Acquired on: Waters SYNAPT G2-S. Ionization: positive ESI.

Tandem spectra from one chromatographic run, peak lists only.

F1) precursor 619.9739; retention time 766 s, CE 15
[225.952,292]
[247.207,516]
[347.964,331]
[407.206,300]
[473.993,331]
[500.199,400]
[535.274,362]
[546.242,400]
[562.882,362]
[581.001,423]
[581.349,431]
[586.678,816]
[595.339,385]
[595.350,999]
[595.683,616]
[596.007,408]
[599.966,496]
[599.977,333]

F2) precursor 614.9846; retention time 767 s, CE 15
[122.926,86]
[216.921,68]
[223.077,70]
[226.905,82]
[260.891,84]
[416.255,74]
[567.557,88]
[570.952,88]
[571.291,72]
[581.003,78]
[581.330,100]
[581.663,133]
[581.678,112]
[586.001,219]
[586.341,68]
[591.327,86]
[591.646,120]
[614.984,999]

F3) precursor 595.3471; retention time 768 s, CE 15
[102.068,178]
[257.080,231]
[333.075,201]
[378.127,201]
[378.153,213]
[430.687,207]
[445.288,190]
[449.284,178]
[495.956,302]
[500.795,231]
[558.963,278]
[565.998,717]
[566.336,492]
[566.657,249]
[566.670,551]
[566.999,184]
[572.659,296]
[595.352,999]

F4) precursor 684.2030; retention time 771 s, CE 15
[147.062,127]
[147.066,178]
[207.034,450]
[221.084,296]
[266.997,285]
[267.999,120]
[281.053,240]
[324.986,144]
[341.012,631]
[341.020,999]
[342.021,455]
[343.014,339]
[355.068,473]
[356.072,140]
[400.983,311]
[429.089,692]
[430.095,147]
[431.078,131]

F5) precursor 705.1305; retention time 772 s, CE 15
[184.888,43]
[434.920,39]
[465.054,52]
[475.877,44]
[518.919,47]
[538.950,90]
[545.102,41]
[570.972,56]
[600.640,67]
[660.095,39]
[662.363,44]
[666.901,41]
[672.251,48]
[674.036,57]
[679.985,66]
[693.709,41]
[700.206,49]
[705.129,999]

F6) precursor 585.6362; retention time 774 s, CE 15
[215.048,192]
[228.204,232]
[287.149,182]
[304.960,207]
[316.809,207]
[402.214,187]
[456.685,207]
[495.251,202]
[497.243,257]
[500.822,298]
[516.691,252]
[533.486,212]
[549.301,192]
[556.961,237]
[561.305,257]
[561.963,272]
[566.719,267]
[585.629,999]

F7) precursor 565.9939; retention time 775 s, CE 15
[106.953,162]
[158.965,491]
[173.979,141]
[225.033,299]
[226.955,111]
[247.205,154]
[311.298,120]
[372.096,154]
[425.699,120]
[427.486,158]
[440.388,137]
[485.268,115]
[521.970,282]
[536.983,410]
[542.952,128]
[546.464,111]
[551.300,128]
[565.992,999]

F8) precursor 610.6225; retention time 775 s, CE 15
[221.084,487]
[221.090,297]
[223.082,286]
[266.995,340]
[267.996,284]
[268.997,570]
[281.053,902]
[355.070,778]
[356.072,999]
[357.066,559]
[475.245,286]
[509.337,268]
[580.665,604]
[580.674,790]
[585.636,747]
[586.335,554]
[590.956,579]
[610.624,411]

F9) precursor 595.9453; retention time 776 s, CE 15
[122.926,872]
[128.961,275]
[193.961,314]
[257.298,451]
[344.865,260]
[471.301,275]
[541.930,375]
[558.670,268]
[566.323,388]
[566.344,255]
[566.638,375]
[566.663,433]
[566.671,430]
[571.291,673]
[571.314,292]
[571.330,999]
[571.657,450]
[571.986,413]

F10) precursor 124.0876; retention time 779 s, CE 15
[110.085,208]
[124.085,999]

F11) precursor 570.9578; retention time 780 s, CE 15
[123.941,183]
[158.029,140]
[185.074,169]
[191.032,222]
[222.998,362]
[278.990,125]
[283.261,140]
[351.061,145]
[371.157,203]
[405.395,140]
[450.814,231]
[464.254,174]
[479.858,150]
[490.785,198]
[509.096,130]
[530.783,188]
[567.010,145]
[570.966,999]

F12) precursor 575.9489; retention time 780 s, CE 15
[140.070,156]
[233.077,374]
[235.070,162]
[272.991,223]
[291.232,145]
[373.129,162]
[383.810,179]
[418.985,190]
[451.218,167]
[475.334,156]
[507.235,201]
[516.798,246]
[534.894,206]
[537.322,301]
[551.323,999]
[551.645,371]
[551.984,290]
[555.938,251]

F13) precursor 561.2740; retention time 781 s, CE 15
[156.041,399]
[163.051,255]
[184.886,400]
[186.990,344]
[234.055,411]
[283.118,322]
[425.133,300]
[452.245,322]
[517.822,266]
[518.290,555]
[524.774,699]
[536.643,278]
[536.968,289]
[536.983,999]
[537.642,488]
[539.272,455]
[541.273,766]
[541.938,433]

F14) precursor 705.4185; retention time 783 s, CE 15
[327.081,124]
[405.115,107]
[406.818,94]
[439.203,230]
[495.270,161]
[551.327,122]
[584.921,105]
[597.694,115]
[607.385,261]
[607.395,96]
[623.082,94]
[663.451,235]
[664.877,88]
[670.196,118]
[674.051,105]
[678.684,111]
[703.744,84]
[705.415,999]

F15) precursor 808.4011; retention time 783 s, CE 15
[374.118,54]
[385.760,91]
[412.312,39]
[422.814,44]
[451.225,48]
[642.991,54]
[727.451,47]
[742.363,76]
[758.498,46]
[758.932,208]
[759.426,42]
[769.478,146]
[771.449,164]
[771.472,46]
[772.023,50]
[778.387,41]
[778.904,60]
[808.402,999]

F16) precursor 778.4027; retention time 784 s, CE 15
[248.872,53]
[439.673,50]
[646.791,46]
[653.338,52]
[676.324,42]
[698.333,42]
[714.920,61]
[727.930,44]
[727.946,77]
[728.431,130]
[728.456,46]
[728.933,70]
[734.890,45]
[735.381,71]
[743.189,45]
[743.873,53]
[778.392,750]
[778.410,999]

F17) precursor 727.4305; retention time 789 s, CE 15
[174.938,44]
[218.922,56]
[288.053,38]
[357.247,41]
[388.824,55]
[486.285,40]
[495.061,44]
[561.346,41]
[624.813,39]
[633.447,40]
[664.375,38]
[677.861,45]
[680.681,81]
[681.431,115]
[685.441,39]
[691.869,46]
[698.831,46]
[727.431,999]

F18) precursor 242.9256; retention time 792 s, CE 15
[127.056,749]
[130.067,477]
[135.094,426]
[143.157,655]
[145.086,363]
[148.085,636]
[158.098,477]
[162.067,636]
[164.129,522]
[171.205,318]
[184.112,568]
[187.120,477]
[212.094,999]
[225.072,681]

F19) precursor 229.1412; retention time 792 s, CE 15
[108.063,644]
[121.080,443]
[131.062,932]
[131.075,488]
[132.066,422]
[148.087,955]
[148.174,444]
[158.100,511]
[173.070,710]
[174.068,377]
[185.111,644]
[185.123,733]
[190.092,377]
[190.119,621]
[191.132,511]
[212.107,442]
[212.143,644]
[229.142,999]

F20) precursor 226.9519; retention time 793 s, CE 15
[124.088,287]
[131.058,367]
[144.069,335]
[145.089,367]
[148.084,389]
[148.089,999]
[149.085,559]
[156.083,367]
[158.090,415]
[160.114,526]
[163.109,574]
[172.086,383]
[184.091,351]
[187.101,383]
[189.110,367]
[210.103,478]
[212.150,335]
[213.111,766]

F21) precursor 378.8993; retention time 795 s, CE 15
[122.885,833]
[143.970,523]
[148.088,428]
[157.075,809]
[161.202,476]
[174.935,380]
[186.999,333]
[194.167,357]
[205.067,452]
[207.055,999]
[226.138,476]
[230.143,547]
[240.089,452]
[242.844,452]
[296.166,690]
[312.274,619]
[362.837,595]
[367.107,476]

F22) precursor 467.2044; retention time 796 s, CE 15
[149.016,82]
[194.987,128]
[198.946,79]
[198.964,413]
[225.947,98]
[236.866,58]
[242.956,156]
[311.089,430]
[355.077,121]
[355.088,297]
[356.075,134]
[356.082,88]
[383.005,79]
[402.083,101]
[403.284,101]
[409.033,85]
[425.284,70]
[467.202,999]

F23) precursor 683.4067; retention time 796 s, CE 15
[106.950,187]
[122.925,618]
[141.915,153]
[207.031,206]
[221.085,271]
[242.926,284]
[258.902,228]
[341.019,467]
[355.069,309]
[400.987,221]
[429.085,377]
[430.089,240]
[430.096,177]
[431.083,162]
[606.848,153]
[614.980,190]
[643.021,162]
[683.404,999]

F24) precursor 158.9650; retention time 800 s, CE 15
[116.048,606]
[123.081,713]
[134.080,558]
[138.070,928]
[140.048,999]
[143.071,821]
[156.085,928]

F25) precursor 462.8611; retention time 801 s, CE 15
[106.953,513]
[117.045,215]
[122.924,569]
[123.943,208]
[124.088,999]
[132.987,180]
[135.054,278]
[136.017,222]
[149.072,236]
[166.093,180]
[176.062,229]
[191.033,278]
[199.098,569]
[216.123,993]
[217.129,305]
[224.155,347]
[230.141,194]
[262.032,201]

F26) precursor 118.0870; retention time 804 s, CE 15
[118.083,999]

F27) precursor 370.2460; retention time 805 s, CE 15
[115.942,976]
[136.914,790]
[170.887,651]
[183.865,651]
[192.034,674]
[201.875,651]
[214.916,976]
[222.964,697]
[223.824,976]
[228.928,651]
[232.930,674]
[244.854,674]
[248.788,790]
[270.853,627]
[277.294,651]
[292.856,720]
[306.864,651]
[311.884,999]

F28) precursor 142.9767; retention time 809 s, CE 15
[100.958,384]
[105.953,999]

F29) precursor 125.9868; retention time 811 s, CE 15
[103.053,999]

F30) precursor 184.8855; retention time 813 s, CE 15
[100.960,378]
[101.947,428]
[101.950,999]
[102.953,343]
[121.950,618]
[143.920,343]
[167.987,366]

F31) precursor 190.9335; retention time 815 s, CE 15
[105.964,633]
[110.011,653]
[117.069,999]
[132.906,628]
[135.046,624]
[135.064,500]
[137.965,733]
[146.063,833]

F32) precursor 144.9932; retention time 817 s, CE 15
[102.955,999]
[117.060,695]

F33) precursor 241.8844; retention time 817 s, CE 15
[102.944,278]
[128.965,407]
[131.951,370]
[132.888,571]
[149.907,296]
[152.901,351]
[160.964,346]
[161.916,573]
[180.019,407]
[181.915,740]
[185.919,518]
[203.826,259]
[203.851,278]
[204.937,999]
[211.127,500]
[224.840,647]

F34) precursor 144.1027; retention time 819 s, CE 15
[133.091,158]
[135.850,258]
[135.936,233]
[139.954,999]
[144.104,666]

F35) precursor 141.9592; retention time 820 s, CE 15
[101.784,127]
[117.332,209]
[118.691,999]

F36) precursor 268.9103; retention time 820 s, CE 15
[109.983,207]
[141.872,405]
[148.925,396]
[149.907,508]
[150.915,379]
[160.880,336]
[164.938,301]
[166.930,172]
[167.922,223]
[168.876,224]
[171.896,179]
[199.240,396]
[206.050,190]
[229.939,258]
[231.212,999]
[260.915,207]
[264.799,336]
[265.835,241]

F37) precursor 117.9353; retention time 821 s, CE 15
[118.085,999]

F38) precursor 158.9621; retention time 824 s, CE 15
[150.915,999]

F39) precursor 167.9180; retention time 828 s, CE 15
[108.966,312]
[112.957,999]
[122.968,312]
[130.958,247]
[132.902,182]
[142.125,182]
[143.885,195]

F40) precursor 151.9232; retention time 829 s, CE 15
[108.051,405]
[111.970,211]
[113.964,999]
[131.973,281]

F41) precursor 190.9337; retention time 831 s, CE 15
[116.075,550]
[132.902,328]
[132.908,896]
[133.897,326]
[134.895,347]
[136.049,489]
[148.851,367]
[149.908,999]
[150.049,367]
[150.919,387]
[153.116,326]
[173.927,347]

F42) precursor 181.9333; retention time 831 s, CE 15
[116.028,443]
[124.898,999]
[124.902,265]
[134.905,709]
[153.069,739]

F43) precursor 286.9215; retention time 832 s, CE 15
[113.909,154]
[143.866,158]
[144.868,221]
[148.923,166]
[157.901,150]
[158.932,162]
[172.863,285]
[174.880,205]
[198.897,178]
[206.873,150]
[209.873,999]
[209.877,983]
[210.873,232]
[212.873,245]
[227.886,782]
[230.894,166]
[245.897,158]
[261.113,205]

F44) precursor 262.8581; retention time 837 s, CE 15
[121.979,135]
[130.912,179]
[132.904,281]
[133.912,500]
[134.911,116]
[134.922,141]
[149.909,228]
[150.913,150]
[150.919,144]
[151.924,999]
[153.910,179]
[162.919,165]
[163.928,155]
[170.889,175]
[183.888,116]
[184.883,145]
[205.905,145]
[206.843,150]

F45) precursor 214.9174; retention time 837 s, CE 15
[102.941,264]
[113.965,358]
[117.035,283]
[118.921,679]
[128.898,283]
[131.915,503]
[133.931,471]
[136.934,999]
[140.919,452]
[156.903,377]
[188.840,509]
[193.080,622]
[211.886,452]

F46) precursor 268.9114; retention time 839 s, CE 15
[132.904,288]
[132.908,414]
[144.872,327]
[148.925,363]
[149.906,500]
[150.919,291]
[155.856,263]
[166.936,291]
[168.884,327]
[173.134,263]
[176.866,400]
[185.929,354]
[192.872,318]
[196.874,300]
[197.881,300]
[199.930,354]
[210.882,999]
[263.804,263]

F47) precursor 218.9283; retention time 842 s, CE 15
[114.929,225]
[118.920,857]
[118.925,116]
[120.956,478]
[128.870,281]
[132.907,633]
[133.912,999]
[143.906,291]
[144.904,267]
[146.095,267]
[150.916,478]
[151.923,253]
[151.927,207]
[157.916,676]
[194.091,197]
[196.889,295]

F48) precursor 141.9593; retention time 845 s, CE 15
[102.955,999]

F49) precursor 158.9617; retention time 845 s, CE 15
[105.071,583]
[145.065,999]

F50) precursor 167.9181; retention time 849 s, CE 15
[110.960,212]
[112.956,999]
[113.963,312]

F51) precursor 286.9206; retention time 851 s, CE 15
[128.872,87]
[132.905,145]
[149.903,45]
[172.867,44]
[175.989,40]
[192.874,44]
[193.871,45]
[204.900,48]
[209.873,999]
[210.871,63]
[211.869,159]
[227.885,265]
[228.885,130]
[229.124,42]
[229.873,47]
[246.905,41]
[250.906,81]
[260.093,42]

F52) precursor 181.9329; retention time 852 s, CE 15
[114.973,403]
[139.965,999]
[150.914,456]
[155.084,403]

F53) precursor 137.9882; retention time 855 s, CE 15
[116.294,999]
[123.893,527]

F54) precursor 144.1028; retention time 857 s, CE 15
[144.102,999]

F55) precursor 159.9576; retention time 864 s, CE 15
[160.094,999]

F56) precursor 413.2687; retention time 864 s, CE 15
[109.946,308]
[189.838,244]
[248.828,521]
[249.839,999]
[253.889,266]
[264.803,372]
[265.810,330]
[266.801,383]
[266.839,425]
[298.790,308]
[306.886,298]
[311.832,351]
[314.389,340]
[316.312,446]
[326.262,276]
[327.847,266]
[339.833,595]
[344.811,255]

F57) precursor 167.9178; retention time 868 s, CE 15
[112.955,999]
[130.941,586]
[134.371,827]

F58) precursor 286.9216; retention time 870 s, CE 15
[142.871,51]
[189.869,72]
[192.869,118]
[209.874,999]
[209.939,54]
[210.874,170]
[210.881,177]
[211.870,129]
[212.870,99]
[213.868,51]
[227.878,52]
[227.886,274]
[228.224,104]
[229.877,47]
[229.887,92]
[230.884,54]
[245.895,54]
[250.899,62]

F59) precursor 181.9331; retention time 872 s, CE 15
[134.889,792]
[149.910,551]
[151.927,999]
[172.886,792]

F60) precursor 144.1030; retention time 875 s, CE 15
[133.811,833]
[144.103,999]

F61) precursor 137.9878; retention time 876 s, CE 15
[138.053,999]

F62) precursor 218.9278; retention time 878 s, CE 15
[118.923,388]
[120.954,388]
[128.908,350]
[129.902,223]
[133.912,999]
[133.981,294]
[135.880,200]
[136.930,304]
[136.934,343]
[149.908,294]
[150.915,165]
[151.922,199]
[158.899,294]
[168.918,247]
[169.933,270]
[175.152,482]
[196.915,165]

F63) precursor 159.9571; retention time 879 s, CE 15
[145.054,999]

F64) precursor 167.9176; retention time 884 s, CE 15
[112.953,999]

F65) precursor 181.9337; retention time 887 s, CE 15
[104.957,866]
[113.966,772]
[149.908,444]
[152.063,999]

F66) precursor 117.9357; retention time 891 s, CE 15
[118.088,999]

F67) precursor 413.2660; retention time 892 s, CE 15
[205.109,459]
[241.928,442]
[251.859,426]
[261.792,491]
[262.811,491]
[267.884,508]
[275.841,393]
[292.948,491]
[295.798,508]
[298.802,410]
[301.133,442]
[311.830,835]
[336.330,442]
[340.143,459]
[341.847,442]
[353.279,540]
[355.762,491]
[413.268,999]

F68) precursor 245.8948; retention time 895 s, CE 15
[116.935,104]
[132.904,999]
[146.937,121]
[148.921,312]
[149.903,344]
[149.908,817]
[150.002,127]
[150.915,312]
[154.123,104]
[156.042,127]
[166.921,208]
[166.930,127]
[167.921,624]
[185.931,312]
[190.932,271]
[190.939,133]
[192.915,248]
[202.933,144]

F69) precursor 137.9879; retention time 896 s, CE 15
[100.955,999]

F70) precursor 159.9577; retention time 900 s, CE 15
[113.963,999]
